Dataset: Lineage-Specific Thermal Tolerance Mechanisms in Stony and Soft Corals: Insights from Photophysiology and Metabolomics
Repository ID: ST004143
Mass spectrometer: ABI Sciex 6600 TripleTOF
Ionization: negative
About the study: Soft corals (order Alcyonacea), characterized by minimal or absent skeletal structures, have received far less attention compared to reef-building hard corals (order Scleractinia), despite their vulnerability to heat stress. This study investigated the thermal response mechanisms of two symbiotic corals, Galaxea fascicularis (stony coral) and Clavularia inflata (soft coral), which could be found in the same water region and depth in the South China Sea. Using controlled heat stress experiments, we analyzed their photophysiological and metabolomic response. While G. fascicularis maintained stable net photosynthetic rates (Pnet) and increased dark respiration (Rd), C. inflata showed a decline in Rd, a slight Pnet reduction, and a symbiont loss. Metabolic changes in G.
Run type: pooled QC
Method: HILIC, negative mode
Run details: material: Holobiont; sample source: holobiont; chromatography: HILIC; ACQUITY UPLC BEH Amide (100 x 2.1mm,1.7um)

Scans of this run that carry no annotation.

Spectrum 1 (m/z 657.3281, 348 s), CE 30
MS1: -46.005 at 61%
{613.293, 100}

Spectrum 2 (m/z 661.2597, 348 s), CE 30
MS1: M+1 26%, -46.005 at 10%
{629.246, 100}

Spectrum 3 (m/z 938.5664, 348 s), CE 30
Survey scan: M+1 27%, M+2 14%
{661.274, 100}

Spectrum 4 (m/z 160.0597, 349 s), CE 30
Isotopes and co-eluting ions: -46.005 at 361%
{59.017, 100}

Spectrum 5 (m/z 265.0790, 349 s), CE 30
{96.959, 100}
{122.987, 7}

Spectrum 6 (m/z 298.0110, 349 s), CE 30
{115.016, 87}
{153.066, 100}

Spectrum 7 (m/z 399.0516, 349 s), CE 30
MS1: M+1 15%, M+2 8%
{122.974, 22}
{175.009, 20}
{220.947, 12}
{225.011, 3}
{246.975, 9}
{317.056, 100}

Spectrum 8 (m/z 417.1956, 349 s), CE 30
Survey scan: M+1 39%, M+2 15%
{149.075, 65}
{243.103, 55}
{262.955, 29}
{319.055, 47}
{338.137, 49}
{354.994, 100}

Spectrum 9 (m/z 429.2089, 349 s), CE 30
{59.013, 8}
{127.051, 4}
{396.008, 26}
{429.210, 100}

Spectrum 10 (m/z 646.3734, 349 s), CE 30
{602.342, 24}
{646.365, 100}

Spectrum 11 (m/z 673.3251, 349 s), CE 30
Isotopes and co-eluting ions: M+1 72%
{317.053, 83}
{673.331, 100}

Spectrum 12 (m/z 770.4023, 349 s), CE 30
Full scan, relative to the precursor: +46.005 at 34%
{770.368, 11}
{770.406, 100}
{770.441, 11}
{770.466, 37}

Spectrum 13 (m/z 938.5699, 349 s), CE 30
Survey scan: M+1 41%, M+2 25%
{938.461, 21}
{938.495, 16}
{938.573, 100}

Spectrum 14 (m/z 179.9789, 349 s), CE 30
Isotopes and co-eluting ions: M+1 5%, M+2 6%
{59.015, 100}

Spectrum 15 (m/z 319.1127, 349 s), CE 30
{80.968, 9}
{81.952, 6}
{82.962, 23}
{96.976, 9}
{125.024, 12}
{127.040, 6}
{150.986, 16}
{154.983, 10}
{166.982, 33}
{208.999, 8}
{225.010, 10}
{227.008, 100}
{227.030, 9}
{248.111, 11}

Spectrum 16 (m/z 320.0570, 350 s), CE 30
{61.988, 8}
{82.961, 16}
{96.977, 7}
{166.986, 3}
{167.980, 6}
{227.009, 37}
{228.005, 49}
{320.053, 100}

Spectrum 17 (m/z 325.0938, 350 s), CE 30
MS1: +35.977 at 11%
{59.014, 5}
{149.070, 100}

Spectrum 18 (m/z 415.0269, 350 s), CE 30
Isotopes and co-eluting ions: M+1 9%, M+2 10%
{59.013, 6}
{61.990, 8}
{262.956, 12}
{317.052, 100}

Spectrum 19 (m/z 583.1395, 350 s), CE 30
{317.054, 100}

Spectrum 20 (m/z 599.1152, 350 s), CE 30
{317.051, 100}

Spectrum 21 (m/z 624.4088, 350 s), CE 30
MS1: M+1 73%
{624.397, 100}
{624.419, 82}

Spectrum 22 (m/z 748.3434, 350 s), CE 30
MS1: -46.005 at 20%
{748.345, 100}
{748.372, 11}

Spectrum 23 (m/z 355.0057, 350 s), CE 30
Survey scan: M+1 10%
{59.014, 88}
{122.975, 100}
{182.999, 22}
{204.952, 12}

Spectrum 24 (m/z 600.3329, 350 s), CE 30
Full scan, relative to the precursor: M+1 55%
{258.189, 3}
{317.062, 7}
{556.314, 79}
{582.298, 12}
{600.337, 100}

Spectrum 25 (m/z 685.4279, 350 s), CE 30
{397.264, 7}
{397.961, 4}
{398.771, 5}
{400.302, 11}
{400.665, 16}
{401.019, 7}
{401.745, 10}
{402.103, 8}
{402.458, 4}
{402.824, 4}
{403.193, 7}
{403.805, 5}
{641.399, 24}
{685.418, 100}

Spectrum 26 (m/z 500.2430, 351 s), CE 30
{128.037, 10}
{145.063, 6}
{145.099, 4}
{158.045, 100}
{223.109, 7}
{256.130, 16}
{317.066, 9}
{341.181, 3}
{456.248, 11}
{482.265, 3}
{482.304, 8}
{500.244, 43}

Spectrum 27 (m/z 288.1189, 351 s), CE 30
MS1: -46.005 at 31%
{99.021, 59}
{145.098, 98}
{156.129, 18}
{184.110, 100}

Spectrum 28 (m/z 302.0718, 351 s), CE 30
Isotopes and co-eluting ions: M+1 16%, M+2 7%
{61.989, 100}
{136.058, 3}
{267.101, 6}

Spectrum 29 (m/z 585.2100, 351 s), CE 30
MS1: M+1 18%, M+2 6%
{141.015, 7}
{149.070, 22}
{167.083, 8}
{181.095, 5}
{184.079, 7}
{243.097, 100}
{243.120, 15}

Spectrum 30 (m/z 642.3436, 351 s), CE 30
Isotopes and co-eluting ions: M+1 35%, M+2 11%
{314.190, 1}
{429.221, 1}
{509.291, 1}
{527.313, 8}
{624.327, 4}
{624.356, 3}
{642.351, 100}

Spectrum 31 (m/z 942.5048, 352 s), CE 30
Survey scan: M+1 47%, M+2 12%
{642.348, 8}
{942.512, 100}

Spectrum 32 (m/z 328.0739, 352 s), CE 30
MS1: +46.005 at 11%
{61.990, 53}
{149.076, 100}

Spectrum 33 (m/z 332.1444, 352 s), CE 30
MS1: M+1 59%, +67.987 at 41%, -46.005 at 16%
{59.014, 14}
{61.988, 26}
{130.086, 52}
{156.055, 28}
{158.047, 50}
{166.050, 6}
{210.075, 26}
{223.111, 47}
{267.096, 100}

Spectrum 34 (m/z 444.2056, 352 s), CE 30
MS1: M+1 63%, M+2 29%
{61.990, 5}
{96.011, 10}
{114.019, 26}
{127.050, 7}
{131.045, 15}
{145.096, 37}
{193.019, 13}
{211.033, 14}
{211.047, 14}
{214.160, 100}
{302.091, 12}
{409.183, 33}

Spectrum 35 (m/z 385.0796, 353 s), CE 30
{59.016, 100}

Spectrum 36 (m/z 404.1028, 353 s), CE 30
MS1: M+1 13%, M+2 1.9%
{61.988, 100}
{330.141, 5}

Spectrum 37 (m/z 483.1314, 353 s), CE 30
{59.014, 5}
{119.038, 3}
{141.015, 21}
{179.056, 7}
{188.945, 4}
{294.898, 7}
{341.106, 47}
{400.872, 100}
{423.115, 7}

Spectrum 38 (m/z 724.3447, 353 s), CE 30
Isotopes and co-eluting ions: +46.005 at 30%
{664.326, 100}

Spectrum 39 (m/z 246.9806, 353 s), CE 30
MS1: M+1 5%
{59.015, 100}
{100.968, 4}
{122.955, 4}
{141.022, 17}
{166.943, 5}

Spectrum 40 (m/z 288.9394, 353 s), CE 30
{100.971, 29}
{166.947, 15}
{182.917, 8}
{206.935, 100}

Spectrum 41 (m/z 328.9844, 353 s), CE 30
{59.014, 28}
{141.016, 100}
{164.987, 5}
{182.924, 12}
{206.941, 14}
{246.974, 5}
{288.880, 6}

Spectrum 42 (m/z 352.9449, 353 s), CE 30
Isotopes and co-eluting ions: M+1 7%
{59.013, 3}
{188.938, 100}
{270.937, 7}
{312.908, 3}

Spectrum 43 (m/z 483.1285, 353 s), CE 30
{141.015, 10}
{179.055, 4}
{294.906, 8}
{341.111, 21}
{400.871, 100}

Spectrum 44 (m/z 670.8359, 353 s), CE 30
{141.017, 10}
{440.845, 18}
{440.865, 77}
{445.075, 5}
{445.094, 9}
{506.834, 100}
{506.854, 34}
{588.834, 21}
{588.862, 16}

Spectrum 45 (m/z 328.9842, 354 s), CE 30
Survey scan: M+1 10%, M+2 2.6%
{59.014, 44}
{141.017, 100}
{164.980, 6}
{246.983, 3}

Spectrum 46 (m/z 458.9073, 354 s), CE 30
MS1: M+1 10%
{188.936, 4}
{294.905, 100}
{376.909, 22}

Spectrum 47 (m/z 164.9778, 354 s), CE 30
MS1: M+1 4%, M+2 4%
{59.015, 100}

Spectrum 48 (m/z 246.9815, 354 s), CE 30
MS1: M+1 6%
{59.014, 100}
{141.020, 4}

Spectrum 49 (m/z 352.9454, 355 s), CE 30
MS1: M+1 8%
{188.939, 100}
{270.942, 4}

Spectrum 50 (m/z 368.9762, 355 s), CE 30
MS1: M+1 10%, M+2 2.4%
{59.014, 30}
{141.017, 11}
{186.962, 4}
{204.970, 100}
{246.978, 8}

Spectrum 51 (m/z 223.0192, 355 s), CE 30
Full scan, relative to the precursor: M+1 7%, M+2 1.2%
{59.015, 100}

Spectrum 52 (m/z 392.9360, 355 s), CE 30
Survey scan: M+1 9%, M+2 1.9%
{59.014, 10}
{141.019, 9}
{143.021, 3}
{186.962, 4}
{188.940, 34}
{204.968, 61}
{228.933, 100}
{246.979, 5}
{270.941, 12}
{286.964, 3}
{286.973, 3}
{292.934, 3}

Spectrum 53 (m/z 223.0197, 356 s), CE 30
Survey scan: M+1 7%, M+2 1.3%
{59.015, 100}

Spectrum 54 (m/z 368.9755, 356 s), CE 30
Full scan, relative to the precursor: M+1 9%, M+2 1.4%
{59.014, 32}
{141.015, 14}
{186.961, 4}
{204.970, 100}
{246.979, 6}

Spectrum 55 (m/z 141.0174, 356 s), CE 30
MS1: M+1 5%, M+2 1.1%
{59.016, 100}

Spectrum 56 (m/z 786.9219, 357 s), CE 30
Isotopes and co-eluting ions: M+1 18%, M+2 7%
{141.017, 8}
{376.906, 6}
{458.905, 9}
{540.912, 44}
{620.934, 3}
{622.915, 100}
{704.921, 25}

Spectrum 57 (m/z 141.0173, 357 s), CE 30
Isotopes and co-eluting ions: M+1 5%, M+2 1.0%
{59.015, 100}

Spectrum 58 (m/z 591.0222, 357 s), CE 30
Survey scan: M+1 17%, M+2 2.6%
{59.014, 5}
{141.016, 100}
{223.022, 29}
{263.009, 20}
{305.022, 19}
{328.983, 6}
{329.003, 4}
{345.013, 27}

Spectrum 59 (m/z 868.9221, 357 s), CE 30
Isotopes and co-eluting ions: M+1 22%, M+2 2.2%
{141.017, 23}
{223.014, 7}
{458.912, 7}
{540.897, 10}
{540.933, 5}
{622.907, 47}
{704.925, 100}
{786.882, 3}
{786.924, 73}

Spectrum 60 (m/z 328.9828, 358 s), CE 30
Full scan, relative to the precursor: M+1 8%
{59.015, 57}
{141.018, 100}
{164.980, 4}
{246.980, 5}

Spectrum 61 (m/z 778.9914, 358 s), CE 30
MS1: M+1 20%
{141.016, 4}
{286.974, 3}
{328.988, 15}
{368.973, 21}
{410.987, 100}
{450.982, 44}
{492.968, 3}
{492.991, 35}
{532.972, 48}
{532.988, 90}
{575.004, 16}
{596.983, 4}
{614.983, 98}
{696.983, 17}

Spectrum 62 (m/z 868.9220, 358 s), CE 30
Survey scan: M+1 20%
{141.016, 18}
{458.913, 5}
{540.907, 18}
{622.911, 54}
{704.921, 100}
{786.919, 56}
{786.972, 3}
{868.922, 4}

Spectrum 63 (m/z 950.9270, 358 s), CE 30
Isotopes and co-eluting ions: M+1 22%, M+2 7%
{141.016, 19}
{540.905, 4}
{622.894, 12}
{622.928, 5}
{704.922, 38}
{704.971, 4}
{786.924, 100}
{868.922, 56}
{868.951, 13}
{950.923, 15}

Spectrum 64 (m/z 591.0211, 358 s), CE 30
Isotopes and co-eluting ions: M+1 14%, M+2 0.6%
{141.017, 100}
{181.007, 5}
{223.019, 46}
{246.981, 7}
{263.010, 28}
{305.023, 20}
{328.985, 12}
{345.012, 24}

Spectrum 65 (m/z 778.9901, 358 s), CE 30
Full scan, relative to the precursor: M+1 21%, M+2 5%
{246.982, 4}
{328.980, 12}
{368.981, 17}
{410.986, 66}
{449.543, 3}
{450.980, 42}
{492.989, 19}
{532.984, 100}
{533.047, 3}
{574.998, 15}
{598.980, 3}
{614.987, 58}
{696.985, 11}

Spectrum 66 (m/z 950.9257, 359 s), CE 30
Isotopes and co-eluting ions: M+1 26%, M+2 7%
{59.015, 4}
{141.016, 30}
{223.019, 4}
{540.907, 5}
{540.943, 3}
{622.914, 14}
{704.915, 31}
{704.947, 8}
{786.927, 100}
{868.928, 87}
{950.933, 14}

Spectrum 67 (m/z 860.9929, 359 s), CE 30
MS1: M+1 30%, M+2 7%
{141.017, 4}
{328.980, 5}
{368.981, 4}
{410.990, 11}
{450.980, 6}
{492.989, 9}
{532.984, 42}
{574.993, 9}
{614.984, 100}
{656.992, 7}
{696.983, 62}
{778.976, 7}
{779.005, 4}

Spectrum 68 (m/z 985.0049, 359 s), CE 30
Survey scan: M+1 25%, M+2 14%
{410.991, 6}
{492.992, 7}
{575.001, 19}
{656.997, 54}
{739.002, 100}
{821.002, 72}
{903.000, 14}

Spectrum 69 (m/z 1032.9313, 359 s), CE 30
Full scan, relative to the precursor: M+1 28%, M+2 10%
{141.016, 15}
{786.903, 14}
{786.940, 26}
{868.886, 8}
{868.931, 76}
{868.990, 5}
{909.927, 4}
{950.860, 3}
{950.939, 100}
{1032.941, 31}

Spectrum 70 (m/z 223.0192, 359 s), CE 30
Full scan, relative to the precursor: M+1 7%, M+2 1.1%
{59.016, 100}

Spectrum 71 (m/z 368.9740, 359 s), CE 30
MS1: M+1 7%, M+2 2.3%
{59.014, 41}
{141.017, 12}
{186.965, 5}
{204.969, 100}
{246.983, 6}

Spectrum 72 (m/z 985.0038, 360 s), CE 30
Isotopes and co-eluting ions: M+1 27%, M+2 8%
{410.990, 6}
{492.994, 7}
{574.998, 21}
{656.999, 54}
{739.000, 100}
{821.008, 76}
{903.009, 16}

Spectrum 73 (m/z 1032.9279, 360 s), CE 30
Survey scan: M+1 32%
{141.014, 27}
{223.024, 4}
{622.901, 3}
{704.910, 6}
{786.879, 3}
{786.911, 4}
{786.932, 15}
{868.906, 43}
{868.944, 37}
{950.930, 100}
{951.031, 4}
{991.933, 6}
{991.966, 6}
{1032.937, 41}

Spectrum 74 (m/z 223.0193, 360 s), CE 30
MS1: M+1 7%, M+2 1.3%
{59.016, 100}

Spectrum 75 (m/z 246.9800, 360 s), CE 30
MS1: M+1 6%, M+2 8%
{59.014, 100}

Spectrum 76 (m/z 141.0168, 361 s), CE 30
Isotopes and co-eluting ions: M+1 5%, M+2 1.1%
{59.016, 100}

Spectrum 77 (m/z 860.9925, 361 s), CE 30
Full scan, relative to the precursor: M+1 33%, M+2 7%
{141.018, 7}
{328.979, 5}
{410.983, 16}
{450.978, 14}
{492.990, 16}
{532.986, 44}
{574.993, 15}
{614.985, 100}
{615.042, 3}
{656.994, 9}
{680.971, 4}
{696.984, 79}
{778.990, 9}
{779.019, 6}

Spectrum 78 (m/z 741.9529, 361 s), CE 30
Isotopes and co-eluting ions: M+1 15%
{141.016, 90}
{328.983, 22}
{368.975, 21}
{410.988, 78}
{411.984, 86}
{450.979, 34}
{451.978, 36}
{493.992, 40}
{515.969, 33}
{532.981, 46}
{533.987, 100}
{597.973, 42}
{599.959, 30}
{615.994, 53}

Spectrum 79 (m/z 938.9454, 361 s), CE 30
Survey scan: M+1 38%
{59.015, 5}
{141.017, 100}
{223.018, 8}
{305.018, 4}
{387.029, 8}
{469.033, 3}
{712.965, 15}
{734.941, 12}
{794.954, 4}
{794.993, 10}
{816.946, 12}

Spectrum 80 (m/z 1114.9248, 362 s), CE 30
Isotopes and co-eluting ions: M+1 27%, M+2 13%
{60.957, 4}
{141.016, 15}
{786.923, 11}
{786.946, 7}
{868.904, 8}
{868.928, 21}
{950.905, 29}
{950.942, 53}
{991.934, 17}
{991.992, 3}
{1032.927, 100}
{1073.994, 9}
{1074.466, 6}
{1114.924, 18}

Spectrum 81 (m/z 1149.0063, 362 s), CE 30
{141.017, 4}
{551.026, 4}
{574.994, 7}
{656.969, 5}
{657.001, 13}
{738.991, 19}
{739.023, 6}
{739.052, 4}
{821.003, 60}
{902.924, 3}
{903.005, 100}
{985.013, 95}
{985.084, 3}
{1067.013, 33}

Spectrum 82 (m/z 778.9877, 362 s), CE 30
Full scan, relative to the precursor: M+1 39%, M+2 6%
{328.984, 17}
{368.975, 13}
{410.985, 59}
{450.983, 33}
{492.986, 26}
{532.981, 100}
{574.974, 4}
{574.999, 6}
{598.966, 5}
{614.988, 74}
{678.988, 8}
{696.991, 12}

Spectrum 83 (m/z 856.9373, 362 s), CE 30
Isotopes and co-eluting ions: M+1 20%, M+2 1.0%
{59.015, 7}
{141.017, 100}
{223.018, 4}
{529.045, 6}
{630.972, 11}
{652.953, 8}
{712.943, 13}
{712.974, 5}
{713.006, 8}
{734.937, 5}
{734.966, 13}

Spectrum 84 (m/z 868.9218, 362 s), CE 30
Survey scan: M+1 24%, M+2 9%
{141.016, 17}
{223.024, 4}
{540.908, 8}
{622.916, 44}
{704.919, 100}
{786.899, 10}
{786.928, 34}

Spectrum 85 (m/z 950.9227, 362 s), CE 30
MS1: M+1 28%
{141.018, 18}
{540.908, 4}
{622.910, 15}
{704.925, 49}
{762.929, 4}
{786.872, 3}
{786.925, 97}
{786.999, 5}
{868.937, 100}
{894.247, 5}
{895.134, 4}
{909.926, 3}
{950.918, 21}

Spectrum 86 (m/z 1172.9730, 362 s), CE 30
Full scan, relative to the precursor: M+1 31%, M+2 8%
{141.017, 7}
{387.037, 4}
{844.974, 25}
{926.935, 6}
{926.975, 30}
{1008.876, 6}
{1008.982, 100}
{1049.988, 3}
{1090.938, 10}
{1090.984, 79}
{1091.042, 11}

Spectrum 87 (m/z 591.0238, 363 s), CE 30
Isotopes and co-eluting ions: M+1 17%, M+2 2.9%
{141.016, 100}
{223.020, 36}
{263.014, 24}
{305.020, 12}
{328.984, 7}
{345.012, 24}

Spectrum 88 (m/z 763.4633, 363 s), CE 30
{59.015, 9}
{141.017, 52}
{142.023, 7}
{270.943, 6}
{352.942, 15}
{434.951, 67}
{516.951, 87}
{517.949, 15}
{598.949, 100}
{599.032, 8}
{599.934, 9}
{599.963, 20}
{680.954, 18}
{681.952, 16}

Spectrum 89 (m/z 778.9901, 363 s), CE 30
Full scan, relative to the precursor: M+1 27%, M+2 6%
{286.967, 4}
{328.981, 16}
{368.968, 11}
{410.986, 75}
{450.975, 50}
{492.988, 27}
{514.964, 3}
{532.985, 100}
{574.992, 15}
{598.959, 5}
{613.051, 4}
{614.987, 79}
{656.999, 5}
{696.985, 7}

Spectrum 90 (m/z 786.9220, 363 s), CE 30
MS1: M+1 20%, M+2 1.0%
{141.018, 13}
{458.906, 15}
{540.919, 44}
{622.914, 100}
{704.879, 5}
{704.925, 22}

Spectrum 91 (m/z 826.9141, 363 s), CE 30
{141.017, 17}
{498.893, 10}
{540.924, 9}
{580.901, 33}
{598.965, 15}
{600.958, 7}
{622.902, 28}
{638.941, 30}
{638.964, 43}
{662.909, 100}
{682.965, 10}
{683.000, 8}
{720.958, 14}
{744.918, 74}
